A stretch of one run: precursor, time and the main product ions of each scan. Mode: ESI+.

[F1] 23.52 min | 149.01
above 50% of base peak at m/z 125.998	62.929.
10-50% at m/z 149.014.
below 10% at m/z 121.967	73.065.

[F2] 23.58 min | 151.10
above 50% of base peak at m/z 127.996.
10-50% at m/z 64.927.
below 10% at m/z 123.965	89.059.

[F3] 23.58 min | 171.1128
above 50% of base peak at m/z 171.113	125.108.
10-50% at m/z 111.092	108.081	100.112	89.071	72.081	72.044	57.058.
below 10% at m/z 55.055.

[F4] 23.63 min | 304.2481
above 50% of base peak at m/z 111.117	69.070.
10-50% at m/z 199.168	55.055.
below 10% at m/z 53.003.

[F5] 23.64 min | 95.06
above 50% of base peak at m/z 54.034	53.998.
10-50% at m/z 95.060.
below 10% at m/z 68.050.

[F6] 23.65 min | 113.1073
above 50% of base peak at m/z 96.081	70.065.
10-50% at m/z 113.107	58.066.
below 10% at m/z 95.060	81.057	79.055	72.081	56.050.

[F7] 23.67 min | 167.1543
above 50% of base peak at m/z 167.154.
10-50% at m/z 139.123	138.116	125.108	123.092	70.065.
below 10% at m/z 153.884	152.130	124.113	122.097	110.097	109.076	98.096	97.077	96.081	94.065	55.054.

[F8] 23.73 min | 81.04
above 50% of base peak at m/z 54.034.
10-50% at m/z 53.998.

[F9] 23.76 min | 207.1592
above 50% of base peak at m/z 89.059.
10-50% at m/z 165.113	151.096	124.088	101.096	57.070.
below 10% at m/z 148.087	134.133	133.086	114.103	83.061	73.065	55.055.

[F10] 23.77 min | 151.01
above 50% of base peak at m/z 127.996.
10-50% at m/z 151.011	64.927.
below 10% at m/z 123.965	89.059.

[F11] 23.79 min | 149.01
above 50% of base peak at m/z 125.997	62.929.
10-50% at m/z 149.014.
below 10% at m/z 121.967	59.049.

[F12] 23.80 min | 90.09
above 50% of base peak at m/z 90.091	72.081.
10-50% at m/z 70.065	55.055.

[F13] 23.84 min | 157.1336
above 50% of base peak at m/z 113.108.
10-50% at m/z 157.133	114.091	96.081	70.065.
below 10% at m/z 88.076	72.081	58.065.

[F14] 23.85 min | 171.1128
above 50% of base peak at m/z 171.113	125.107.
10-50% at m/z 108.081	100.112	89.071	72.081	72.044	55.055.
below 10% at m/z 111.092	86.097	84.081	57.058.

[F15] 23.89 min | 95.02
above 50% of base peak at m/z 54.034	53.998.

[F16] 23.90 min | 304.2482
above 50% of base peak at m/z 111.116	69.070.
10-50% at m/z 199.168	55.054.
below 10% at m/z 83.085	53.003.

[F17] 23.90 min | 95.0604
above 50% of base peak at m/z 54.034	53.998.
10-50% at m/z 95.061.

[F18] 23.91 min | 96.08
above 50% of base peak at m/z 96.081.
10-50% at m/z 81.057.
below 10% at m/z 80.049	55.001	54.016.

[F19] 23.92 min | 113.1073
above 50% of base peak at m/z 70.065.
10-50% at m/z 113.107	96.081	58.066.
below 10% at m/z 95.060	79.054.

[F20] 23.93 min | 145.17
above 50% of base peak at m/z 121.967	62.929.
below 10% at m/z 103.955.

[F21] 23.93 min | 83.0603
above 50% of base peak at m/z 74.096.
10-50% at m/z 83.061	72.081.
below 10% at m/z 54.071	52.992.

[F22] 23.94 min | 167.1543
above 50% of base peak at m/z 167.154.
10-50% at m/z 139.123	125.108	123.092	122.097.
below 10% at m/z 138.115	126.128	124.113	123.877	114.003	109.076	98.096	97.076	96.081	70.065	57.044.

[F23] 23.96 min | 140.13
above 50% of base peak at m/z 140.126.
10-50% at m/z 112.095	98.984	95.060.
below 10% at m/z 97.076.

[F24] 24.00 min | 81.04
above 50% of base peak at m/z 54.034.
10-50% at m/z 53.998.

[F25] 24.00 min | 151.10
above 50% of base peak at m/z 127.996.
10-50% at m/z 64.927.
below 10% at m/z 123.965	89.059.

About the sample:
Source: Homo sapiens
MS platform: Q Exactive
Sample: material: urine; clinical group: resistant hypertension patients; smoking: ExSmoker; method: pHILIC, Q Exactive, positive mode MS/MS; extract: chloroform/methanol/water (1:3:1)
Study: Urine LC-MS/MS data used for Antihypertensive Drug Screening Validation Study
